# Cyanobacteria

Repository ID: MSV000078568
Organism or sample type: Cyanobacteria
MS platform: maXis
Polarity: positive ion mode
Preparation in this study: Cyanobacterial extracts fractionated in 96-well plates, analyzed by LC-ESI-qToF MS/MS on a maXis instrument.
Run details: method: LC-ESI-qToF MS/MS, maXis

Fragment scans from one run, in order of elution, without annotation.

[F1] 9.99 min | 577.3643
[157.121, 70]
[187.086, 58]
[193.124, 55]
[226.951, 54]
[238.913, 63]
[257.150, 60]
[282.142, 60]
[305.244, 52]
[306.247, 48]
[310.127, 67]
[339.163, 52]
[373.192, 66]
[373.925, 70]
[389.260, 54]
[423.960, 61]
[445.717, 63]
[482.769, 73]
[516.911, 64]
[532.374, 81]
[560.399, 64]
[574.472, 73]
[574.510, 100]
[575.202, 63]
[575.382, 97]
[575.479, 52]

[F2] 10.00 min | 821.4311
[202.147, 58]
[278.176, 49]
[286.221, 47]
[308.915, 62]
[389.847, 47]
[390.264, 76]
[391.235, 52]
[402.848, 62]
[410.475, 100]
[442.869, 44]
[447.142, 52]
[465.229, 54]
[492.351, 44]
[517.182, 71]
[518.432, 44]
[540.481, 47]
[554.752, 51]
[608.880, 52]
[626.405, 46]
[655.281, 46]
[659.020, 47]
[689.465, 67]
[690.344, 67]
[699.386, 53]
[753.773, 54]
[755.459, 34]
[772.544, 57]
[779.078, 53]
[786.533, 61]
[804.562, 52]
[817.491, 38]
[817.650, 41]
[818.498, 41]
[819.061, 61]
[819.473, 58]
[819.562, 65]

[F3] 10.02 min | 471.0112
[116.052, 29]
[128.141, 32]
[158.966, 29]
[172.117, 100]
[184.889, 28]
[212.242, 34]
[215.028, 34]
[215.101, 26]
[226.936, 26]
[243.805, 34]
[252.876, 28]
[265.944, 28]
[265.955, 24]
[267.094, 25]
[268.020, 45]
[278.249, 28]
[283.176, 26]
[286.032, 43]
[299.011, 29]
[326.278, 34]
[351.702, 31]
[355.271, 28]
[357.250, 32]
[386.194, 33]
[404.238, 34]
[404.282, 30]
[406.261, 27]
[427.195, 25]
[431.267, 26]
[468.242, 27]
[468.340, 33]
[468.450, 49]
[468.875, 31]
[469.287, 88]
[469.371, 65]
[469.449, 26]

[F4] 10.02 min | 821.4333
[129.985, 66]
[146.100, 64]
[151.035, 60]
[175.036, 86]
[177.999, 57]
[219.103, 63]
[226.955, 100]
[253.054, 50]
[269.964, 54]
[296.909, 51]
[297.163, 63]
[336.847, 64]
[363.123, 56]
[387.262, 50]
[394.334, 50]
[410.471, 66]
[414.204, 64]
[433.332, 56]
[437.879, 69]
[442.429, 54]
[498.902, 57]
[512.500, 66]
[548.461, 59]
[569.375, 51]
[682.913, 51]
[750.520, 53]
[752.735, 56]
[755.335, 63]
[755.751, 60]
[769.438, 67]
[785.561, 76]
[786.515, 64]
[793.433, 59]
[818.592, 54]
[819.374, 54]
[819.452, 54]

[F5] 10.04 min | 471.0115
[116.054, 39]
[128.141, 22]
[134.087, 24]
[172.117, 100]
[173.122, 37]
[195.106, 18]
[209.037, 23]
[210.120, 20]
[219.039, 17]
[226.950, 17]
[249.069, 22]
[265.961, 40]
[283.180, 20]
[286.036, 40]
[336.927, 19]
[345.089, 20]
[349.174, 20]
[364.740, 19]
[386.199, 23]
[391.283, 18]
[395.233, 19]
[395.363, 17]
[413.261, 17]
[419.246, 20]
[431.264, 18]
[455.458, 18]
[457.366, 23]
[463.339, 24]
[469.250, 27]
[469.259, 18]
[469.293, 87]
[469.330, 24]
[469.378, 40]
[469.449, 21]
[469.484, 18]

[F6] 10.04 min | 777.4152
[129.979, 27]
[149.098, 40]
[193.085, 34]
[194.160, 32]
[200.155, 30]
[207.129, 33]
[216.918, 26]
[226.949, 100]
[269.082, 33]
[274.191, 33]
[283.860, 40]
[301.215, 29]
[313.194, 26]
[352.913, 26]
[357.123, 27]
[362.920, 50]
[365.231, 31]
[373.195, 27]
[375.300, 28]
[386.257, 31]
[388.356, 33]
[390.221, 30]
[413.267, 31]
[414.278, 31]
[437.876, 33]
[473.169, 32]
[496.369, 27]
[519.398, 29]
[583.464, 26]
[583.896, 29]
[673.195, 29]
[717.585, 26]
[766.925, 33]
[774.355, 34]
[774.883, 28]
[775.479, 39]

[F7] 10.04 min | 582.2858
[158.964, 59]
[226.950, 45]
[242.930, 28]
[243.188, 34]
[271.208, 33]
[272.189, 32]
[286.279, 25]
[324.280, 25]
[371.241, 27]
[379.913, 34]
[385.300, 23]
[390.272, 23]
[413.258, 30]
[428.430, 38]
[433.954, 23]
[442.866, 26]
[444.312, 30]
[448.916, 24]
[469.244, 28]
[470.236, 29]
[510.845, 25]
[516.826, 29]
[540.366, 25]
[543.372, 25]
[551.855, 28]
[553.380, 28]
[561.857, 28]
[565.420, 25]
[578.880, 38]
[579.370, 30]
[579.502, 50]
[580.347, 30]
[580.503, 100]
[580.636, 26]

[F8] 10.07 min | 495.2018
[105.033, 30]
[108.082, 79]
[117.073, 52]
[149.020, 36]
[158.965, 36]
[176.141, 38]
[177.088, 30]
[188.111, 39]
[195.001, 45]
[226.955, 86]
[232.161, 29]
[267.124, 28]
[270.962, 30]
[273.112, 29]
[358.155, 32]
[371.241, 28]
[381.085, 41]
[387.181, 41]
[391.389, 34]
[403.228, 27]
[413.268, 100]
[414.268, 89]
[415.283, 32]
[426.398, 31]
[426.427, 34]
[429.235, 84]
[435.286, 34]
[455.129, 36]
[456.095, 39]
[457.125, 25]
[466.385, 35]
[471.798, 33]
[492.277, 29]
[493.291, 47]
[493.356, 34]

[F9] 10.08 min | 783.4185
[105.076, 6]
[120.984, 6]
[187.119, 6]
[193.083, 6]
[207.103, 5]
[220.934, 6]
[226.950, 9]
[307.267, 5]
[362.927, 5]
[381.050, 6]
[390.262, 9]
[391.274, 6]
[391.325, 5]
[391.385, 6]
[392.236, 7]
[392.264, 5]
[392.321, 8]
[393.298, 100]
[394.299, 31]
[397.300, 6]
[400.213, 5]
[411.125, 7]
[413.268, 34]
[414.270, 10]
[415.288, 6]
[416.282, 5]
[447.888, 5]
[454.261, 8]
[495.297, 8]
[500.255, 6]
[510.876, 6]
[527.259, 6]
[531.347, 5]
[578.897, 5]
[583.382, 6]
[780.564, 7]

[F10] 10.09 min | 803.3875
[189.015, 2]
[301.142, 12]
[302.145, 2]
[413.269, 100]
[414.272, 31]
[415.273, 4]

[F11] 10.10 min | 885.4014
[132.991, 6]
[158.964, 5]
[189.018, 4]
[197.124, 5]
[210.097, 6]
[226.949, 14]
[243.943, 5]
[301.138, 5]
[360.323, 4]
[401.938, 6]
[413.266, 41]
[414.272, 19]
[430.909, 8]
[471.118, 6]
[472.922, 5]
[473.097, 6]
[474.103, 8]
[475.107, 7]
[491.357, 5]
[493.315, 5]
[494.248, 5]
[494.447, 6]
[495.303, 100]
[495.429, 5]
[496.304, 30]
[497.305, 9]
[497.824, 4]
[498.901, 4]
[521.864, 5]
[533.280, 6]
[570.854, 5]
[613.442, 5]
[683.934, 5]
[721.519, 6]
[815.512, 5]
[881.618, 8]

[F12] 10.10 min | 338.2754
[109.102, 20]
[114.129, 20]
[123.092, 20]
[123.115, 23]
[125.094, 19]
[125.129, 18]
[128.105, 19]
[129.114, 24]
[135.115, 18]
[137.144, 24]
[141.164, 18]
[149.141, 62]
[150.140, 18]
[151.153, 22]
[163.154, 19]
[181.157, 23]
[184.177, 49]
[209.196, 18]
[210.086, 20]
[219.207, 25]
[223.209, 24]
[226.214, 18]
[226.254, 20]
[228.221, 24]
[233.229, 23]
[241.231, 18]
[247.248, 24]
[251.250, 19]
[254.244, 36]
[263.911, 18]
[278.143, 20]
[295.304, 18]
[303.305, 44]
[321.316, 100]
[322.320, 31]
[336.225, 18]

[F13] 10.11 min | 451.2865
[95.084, 5]
[125.129, 7]
[159.012, 6]
[170.060, 5]
[170.998, 5]
[172.117, 5]
[182.990, 7]
[216.941, 6]
[228.883, 5]
[261.132, 8]
[301.142, 5]
[305.171, 5]
[317.100, 5]
[371.145, 5]
[382.220, 5]
[392.228, 5]
[403.895, 7]
[408.209, 6]
[413.267, 100]
[413.345, 4]
[414.275, 7]
[431.289, 5]
[431.342, 5]
[433.432, 5]
[448.267, 6]
[449.232, 5]
[449.305, 5]

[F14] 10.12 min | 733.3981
[129.990, 56]
[159.970, 66]
[189.091, 66]
[218.092, 62]
[223.124, 59]
[226.948, 100]
[240.900, 60]
[254.995, 69]
[283.947, 69]
[311.119, 60]
[314.113, 62]
[321.862, 57]
[337.238, 62]
[352.917, 81]
[360.326, 59]
[377.926, 87]
[396.111, 59]
[409.191, 71]
[447.906, 93]
[460.922, 65]
[481.297, 60]
[498.912, 69]
[537.907, 60]
[561.323, 63]
[583.867, 60]
[628.404, 63]
[654.299, 65]
[686.350, 65]
[692.966, 62]
[701.156, 76]
[713.578, 78]
[729.474, 82]
[729.571, 71]
[730.569, 60]
[730.767, 60]
[731.025, 63]

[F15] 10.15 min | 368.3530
[136.085, 92]
[142.083, 77]
[165.099, 100]
[250.985, 73]
[252.886, 69]
[300.972, 71]
[301.190, 81]
[329.250, 81]
[350.270, 85]

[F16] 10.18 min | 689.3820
[129.988, 34]
[139.101, 36]
[165.134, 47]
[218.915, 34]
[226.948, 100]
[242.016, 37]
[261.163, 43]
[275.137, 49]
[306.176, 53]
[306.235, 37]
[309.286, 41]
[318.280, 36]
[321.191, 41]
[338.155, 45]
[353.204, 37]
[373.209, 41]
[413.280, 59]
[419.281, 35]
[420.879, 38]
[455.354, 43]
[515.088, 35]
[516.390, 36]
[536.467, 39]
[573.384, 45]
[587.410, 40]
[603.339, 43]
[672.356, 34]
[685.432, 60]
[685.524, 34]
[686.427, 56]
[686.477, 42]
[686.549, 44]
[687.459, 57]
[687.495, 50]
[687.550, 59]

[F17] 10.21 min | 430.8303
[111.117, 6]
[128.152, 6]
[149.022, 6]
[149.131, 7]
[158.964, 27]
[210.992, 6]
[224.031, 6]
[226.951, 100]
[227.958, 17]
[228.963, 6]
[233.058, 6]
[253.053, 6]
[260.033, 7]
[261.186, 7]
[280.693, 6]
[294.935, 6]
[311.289, 17]
[324.254, 6]
[347.327, 7]
[362.921, 10]
[368.222, 9]
[371.247, 7]
[374.259, 14]
[383.753, 6]
[388.319, 6]
[397.353, 9]
[411.358, 8]
[416.257, 12]
[416.349, 6]
[428.247, 8]
[428.281, 28]
[429.158, 12]
[429.186, 7]
[429.237, 10]
[429.262, 14]
[429.317, 38]

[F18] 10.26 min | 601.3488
[128.951, 63]
[158.975, 71]
[161.097, 50]
[185.126, 81]
[216.927, 46]
[217.106, 59]
[226.948, 81]
[246.129, 49]
[259.036, 47]
[270.978, 58]
[275.161, 68]
[288.221, 54]
[294.108, 85]
[294.938, 53]
[301.128, 55]
[306.281, 46]
[315.165, 56]
[342.218, 62]
[358.169, 63]
[362.922, 65]
[379.921, 60]
[434.418, 62]
[477.298, 67]
[532.450, 47]
[537.478, 58]
[538.378, 54]
[553.843, 81]
[566.327, 63]
[567.424, 60]
[597.467, 62]
[598.372, 69]
[598.453, 51]
[599.337, 100]
[599.415, 92]
[599.464, 89]
[601.351, 99]

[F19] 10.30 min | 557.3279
[148.930, 42]
[151.077, 39]
[158.967, 100]
[175.953, 56]
[179.103, 39]
[211.180, 40]
[226.954, 38]
[255.233, 43]
[255.290, 36]
[258.197, 40]
[274.959, 35]
[296.148, 34]
[305.671, 33]
[307.088, 46]
[352.895, 34]
[353.118, 58]
[362.937, 38]
[422.331, 47]
[431.321, 50]
[442.860, 34]
[453.230, 34]
[455.308, 37]
[465.434, 54]
[469.207, 39]
[472.912, 37]
[488.323, 41]
[491.437, 38]
[553.385, 46]
[553.884, 39]
[554.301, 36]
[554.354, 84]
[554.466, 44]
[554.873, 40]
[555.305, 35]
[555.379, 86]
[555.452, 40]

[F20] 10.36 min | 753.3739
[158.964, 44]
[226.954, 64]
[267.195, 35]
[294.931, 41]
[297.235, 40]
[319.037, 38]
[346.775, 38]
[379.916, 35]
[383.231, 44]
[413.124, 40]
[439.288, 36]
[447.903, 63]
[451.266, 37]
[457.335, 37]
[469.940, 44]
[471.261, 38]
[481.204, 44]
[502.259, 44]
[511.356, 46]
[576.481, 48]
[602.458, 39]
[616.474, 38]
[620.486, 50]
[621.472, 74]
[625.449, 41]
[638.493, 100]
[640.507, 39]
[664.522, 37]
[683.406, 35]
[693.251, 39]
[749.631, 35]
[750.479, 74]
[750.596, 50]
[750.798, 44]
[751.486, 79]
[751.539, 56]

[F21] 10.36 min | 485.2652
[106.073, 66]
[209.074, 69]
[216.929, 61]
[249.219, 64]
[279.092, 69]
[283.266, 75]
[285.249, 100]
[295.197, 78]
[414.403, 76]
[414.990, 100]
[420.248, 83]
[441.306, 73]
[469.319, 78]
[477.845, 71]
[482.262, 41]
[482.528, 66]
[483.265, 100]
[483.350, 68]

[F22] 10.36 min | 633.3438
[128.055, 29]
[130.053, 28]
[133.087, 29]
[136.032, 26]
[136.134, 29]
[137.967, 30]
[150.130, 32]
[156.140, 28]
[158.966, 68]
[200.104, 31]
[226.831, 37]
[226.951, 49]
[230.118, 29]
[262.110, 27]
[272.255, 28]
[276.231, 28]
[308.251, 26]
[324.244, 30]
[336.190, 33]
[349.181, 28]
[350.275, 26]
[358.259, 37]
[362.923, 100]
[403.415, 27]
[410.108, 27]
[430.911, 81]
[432.123, 30]
[473.224, 35]
[498.899, 43]
[502.450, 28]
[507.333, 56]
[532.438, 32]
[613.371, 31]
[617.425, 28]
[630.900, 38]
[631.461, 39]

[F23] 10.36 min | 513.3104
[116.052, 47]
[139.103, 51]
[158.972, 43]
[210.120, 56]
[220.927, 43]
[226.945, 97]
[242.877, 54]
[243.941, 51]
[259.078, 56]
[261.225, 44]
[270.975, 44]
[288.112, 49]
[308.880, 42]
[315.164, 46]
[362.933, 52]
[375.820, 44]
[380.242, 42]
[391.199, 62]
[403.224, 52]
[429.179, 42]
[452.349, 70]
[466.431, 44]
[471.094, 70]
[473.094, 100]
[474.233, 43]
[476.246, 44]
[491.031, 44]
[493.574, 49]
[495.371, 57]
[510.223, 58]
[510.346, 84]
[510.552, 88]
[510.843, 92]
[511.299, 46]
[511.359, 84]
[513.307, 71]

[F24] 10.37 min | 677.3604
[111.042, 55]
[135.004, 73]
[149.093, 53]
[149.129, 73]
[186.088, 68]
[200.095, 52]
[200.956, 71]
[216.121, 53]
[217.107, 73]
[218.100, 62]
[226.948, 97]
[228.133, 61]
[295.057, 52]
[300.969, 64]
[316.223, 100]
[337.859, 66]
[366.273, 62]
[371.156, 55]
[404.951, 62]
[405.247, 55]
[409.230, 60]
[430.909, 57]
[435.833, 55]
[439.221, 73]
[472.900, 56]
[483.844, 58]
[487.343, 57]
[524.475, 57]
[559.485, 57]
[596.186, 68]
[609.439, 55]
[611.923, 61]
[634.889, 56]
[642.422, 57]
[652.752, 64]
[673.911, 58]

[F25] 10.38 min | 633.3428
[109.102, 23]
[158.966, 58]
[163.069, 22]
[173.085, 24]
[177.132, 17]
[215.115, 17]
[226.950, 100]
[232.096, 20]
[259.112, 18]
[261.131, 17]
[263.105, 22]
[305.215, 22]
[306.175, 24]
[310.311, 37]
[320.178, 22]
[326.249, 19]
[344.090, 19]
[362.922, 31]
[363.933, 23]
[379.287, 17]
[430.910, 81]
[437.874, 17]
[451.299, 18]
[468.434, 18]
[498.950, 19]
[505.455, 18]
[521.893, 18]
[550.330, 21]
[564.337, 18]
[599.390, 23]
[616.507, 18]
[617.435, 18]
[627.375, 19]
[629.415, 18]
[630.374, 19]
[631.418, 19]

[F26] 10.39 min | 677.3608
[135.005, 51]
[140.991, 46]
[200.960, 56]
[217.103, 53]
[226.955, 91]
[257.095, 100]
[270.977, 47]
[271.082, 45]
[287.143, 43]
[302.222, 62]
[309.275, 47]
[316.221, 58]
[319.214, 44]
[320.859, 47]
[323.240, 49]
[341.211, 59]
[357.069, 53]
[362.951, 52]
[402.932, 46]
[435.226, 52]
[456.335, 49]
[461.244, 49]
[473.850, 49]
[474.948, 54]
[481.295, 51]
[520.580, 48]
[528.418, 58]
[540.884, 44]
[542.391, 54]
[556.847, 47]
[611.434, 45]
[611.921, 47]
[641.478, 66]
[673.541, 52]
[674.550, 59]
[675.481, 71]

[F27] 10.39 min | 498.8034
[119.096, 11]
[121.063, 9]
[149.060, 12]
[156.991, 9]
[158.965, 16]
[162.037, 9]
[177.111, 11]
[184.892, 8]
[226.951, 100]
[226.980, 14]
[233.158, 9]
[240.986, 8]
[244.265, 9]
[252.876, 10]
[263.064, 16]
[292.914, 9]
[297.148, 9]
[312.312, 8]
[320.855, 10]
[334.127, 9]
[362.922, 15]
[363.934, 10]
[388.858, 11]
[406.168, 12]
[410.349, 10]
[413.386, 8]
[428.433, 10]
[453.364, 9]
[455.326, 9]
[461.339, 9]
[463.782, 9]
[481.203, 9]
[495.573, 10]
[496.261, 8]
[496.481, 14]
[496.832, 18]

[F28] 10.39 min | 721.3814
[107.964, 43]
[127.037, 30]
[158.970, 33]
[173.075, 38]
[210.974, 32]
[226.951, 100]
[231.136, 37]
[244.974, 34]
[279.158, 32]
[285.100, 31]
[291.234, 39]
[293.190, 30]
[311.933, 36]
[313.139, 29]
[337.233, 41]
[345.194, 36]
[349.931, 29]
[379.915, 36]
[401.230, 29]
[430.919, 52]
[434.292, 30]
[447.909, 29]
[448.914, 34]
[460.933, 31]
[480.535, 35]
[500.858, 38]
[504.869, 30]
[522.029, 33]
[551.367, 34]
[566.466, 36]
[569.188, 36]
[584.888, 33]
[602.556, 30]
[603.055, 33]
[697.443, 33]
[717.576, 45]

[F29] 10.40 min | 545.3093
[103.049, 47]
[105.069, 55]
[125.098, 51]
[135.001, 56]
[150.129, 62]
[184.971, 47]
[189.159, 54]
[207.136, 64]
[209.028, 48]
[229.060, 42]
[243.053, 43]
[270.984, 43]
[276.158, 74]
[289.129, 41]
[291.244, 55]
[293.140, 62]
[294.141, 58]
[305.170, 50]
[307.100, 45]
[340.056, 41]
[347.179, 45]
[361.073, 45]
[362.993, 45]
[363.167, 45]
[378.025, 45]
[390.219, 44]
[419.276, 45]
[474.111, 43]
[481.208, 43]
[481.271, 100]
[499.510, 48]
[510.339, 55]
[542.440, 44]
[542.482, 71]
[543.247, 48]
[543.404, 48]

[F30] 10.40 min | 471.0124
[116.053, 14]
[135.126, 12]
[172.117, 36]
[184.888, 6]
[200.953, 10]
[208.077, 7]
[217.113, 6]
[226.965, 7]
[265.964, 7]
[269.022, 9]
[269.964, 9]
[270.977, 13]
[337.127, 6]
[374.278, 7]
[378.973, 8]
[388.300, 9]
[401.988, 7]
[403.150, 8]
[406.116, 7]
[406.991, 7]
[413.859, 7]
[417.246, 8]
[427.276, 20]
[428.276, 5]
[453.822, 8]
[468.295, 8]
[468.357, 8]
[468.786, 10]
[469.244, 7]
[469.279, 12]
[469.382, 100]

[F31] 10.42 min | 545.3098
[105.070, 43]
[135.010, 42]
[156.073, 41]
[157.046, 41]
[174.076, 39]
[187.938, 60]
[226.879, 47]
[252.873, 48]
[266.971, 41]
[268.302, 100]
[272.940, 39]
[287.144, 43]
[293.140, 54]
[314.289, 46]
[325.212, 42]
[335.176, 50]
[347.181, 89]
[367.168, 40]
[409.242, 58]
[411.956, 38]
[414.233, 63]
[419.275, 42]
[438.407, 47]
[456.174, 42]
[473.315, 38]
[478.171, 39]
[481.265, 76]
[487.418, 45]
[509.313, 59]
[509.387, 40]
[514.303, 50]
[526.838, 47]
[542.527, 40]
[543.301, 57]
[543.384, 50]
[543.415, 80]

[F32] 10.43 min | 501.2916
[90.983, 22]
[120.067, 20]
[128.060, 23]
[140.965, 21]
[157.990, 22]
[158.964, 53]
[184.895, 36]
[186.881, 19]
[216.917, 20]
[226.900, 23]
[226.952, 96]
[227.953, 20]
[228.958, 22]
[249.108, 21]
[282.242, 20]
[294.932, 20]
[299.001, 21]
[356.262, 21]
[362.925, 68]
[365.097, 19]
[371.205, 19]
[376.275, 21]
[378.328, 26]
[388.847, 20]
[390.185, 25]
[411.270, 20]
[415.246, 21]
[434.393, 23]
[437.233, 32]
[457.276, 22]
[482.458, 27]
[483.455, 21]
[487.327, 28]
[498.497, 39]
[499.370, 100]
[499.512, 25]

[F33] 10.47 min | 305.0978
[99.093, 28]
[145.109, 33]
[236.920, 25]
[243.191, 28]
[258.857, 20]
[260.027, 24]
[303.095, 38]
[303.150, 100]
[305.098, 21]

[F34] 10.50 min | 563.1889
[121.105, 25]
[131.165, 28]
[143.071, 23]
[158.965, 53]
[165.022, 23]
[226.951, 61]
[263.090, 23]
[270.985, 22]
[284.050, 21]
[294.928, 23]
[341.269, 23]
[362.927, 73]
[393.083, 23]
[395.196, 23]
[427.269, 21]
[430.834, 22]
[430.912, 100]
[433.243, 27]
[435.251, 29]
[436.265, 35]
[450.717, 25]
[460.797, 23]
[461.227, 21]
[485.430, 21]
[490.262, 23]
[505.931, 22]
[507.337, 23]
[515.328, 26]
[529.811, 26]
[532.342, 31]
[535.265, 48]
[560.371, 23]
[560.470, 22]
[561.241, 30]
[561.318, 29]
[561.396, 74]

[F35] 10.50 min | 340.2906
[116.108, 72]
[133.979, 63]
[135.003, 78]
[177.119, 100]
[183.141, 60]
[212.237, 58]
[237.085, 58]
[268.309, 60]
[271.116, 75]
[293.924, 78]
[298.234, 85]
[323.195, 92]
[326.178, 68]
[338.145, 60]

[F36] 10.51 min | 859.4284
[158.967, 9]
[166.172, 8]
[218.915, 10]
[226.955, 23]
[242.918, 10]
[300.996, 8]
[316.073, 9]
[320.858, 9]
[410.189, 9]
[424.497, 9]
[426.019, 10]
[427.260, 9]
[430.914, 11]
[441.298, 100]
[442.300, 35]
[444.315, 11]
[447.921, 14]
[460.294, 8]
[475.156, 9]
[491.300, 10]
[495.845, 8]
[517.218, 9]
[523.596, 9]
[533.375, 9]
[583.885, 9]
[589.360, 9]
[590.433, 8]
[605.899, 9]
[634.875, 9]
[643.901, 9]
[651.857, 9]
[660.799, 11]
[675.431, 8]
[777.268, 10]
[787.822, 8]
[857.047, 9]

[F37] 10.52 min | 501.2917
[135.121, 7]
[138.131, 7]
[157.141, 7]
[158.966, 39]
[163.113, 7]
[184.892, 7]
[215.791, 7]
[226.950, 100]
[227.954, 10]
[242.285, 7]
[250.119, 7]
[257.236, 9]
[262.188, 10]
[276.817, 9]
[287.134, 7]
[289.133, 7]
[294.940, 11]
[303.155, 8]
[310.158, 7]
[311.705, 7]
[345.206, 8]
[360.152, 7]
[362.929, 25]
[416.191, 9]
[430.900, 7]
[432.148, 7]
[433.804, 11]
[437.250, 15]
[441.313, 12]
[442.313, 8]
[496.310, 8]
[498.314, 9]
[498.499, 20]
[499.365, 12]
[499.505, 20]
[501.293, 14]

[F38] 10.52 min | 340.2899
[108.101, 67]
[122.101, 73]
[180.180, 65]
[185.884, 75]
[209.189, 64]
[271.027, 80]
[271.076, 75]
[271.132, 69]
[285.844, 73]
[338.130, 100]
[338.313, 75]

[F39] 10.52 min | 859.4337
[145.041, 8]
[171.019, 9]
[184.884, 8]
[200.949, 7]
[226.951, 18]
[242.933, 12]
[243.939, 7]
[262.242, 8]
[308.108, 8]
[315.218, 7]
[357.228, 8]
[360.394, 10]
[364.880, 8]
[399.214, 8]
[401.284, 7]
[406.141, 8]
[419.311, 8]
[420.873, 7]
[424.501, 7]
[439.192, 7]
[439.273, 12]
[440.281, 7]
[441.296, 100]
[442.298, 41]
[443.255, 7]
[443.303, 10]
[448.245, 8]
[453.857, 9]
[648.519, 7]
[660.471, 7]
[718.858, 7]
[720.865, 9]
[745.856, 9]
[815.415, 7]
[856.581, 9]
[857.496, 10]

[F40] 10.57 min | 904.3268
[65.957, 15]
[135.006, 14]
[135.043, 16]
[158.975, 25]
[226.952, 100]
[227.951, 15]
[237.090, 13]
[265.099, 15]
[285.176, 15]
[294.871, 13]
[339.146, 14]
[362.924, 14]
[427.280, 15]
[430.918, 26]
[481.351, 14]
[486.533, 15]
[491.422, 16]
[501.387, 33]
[520.243, 14]
[564.909, 18]
[566.911, 16]
[587.852, 14]
[587.915, 15]
[651.269, 17]
[652.399, 17]
[653.289, 13]
[702.864, 22]
[749.434, 17]
[770.864, 35]
[820.454, 17]
[839.566, 24]
[860.486, 24]
[869.533, 14]
[886.500, 23]
[901.490, 15]
[902.526, 17]
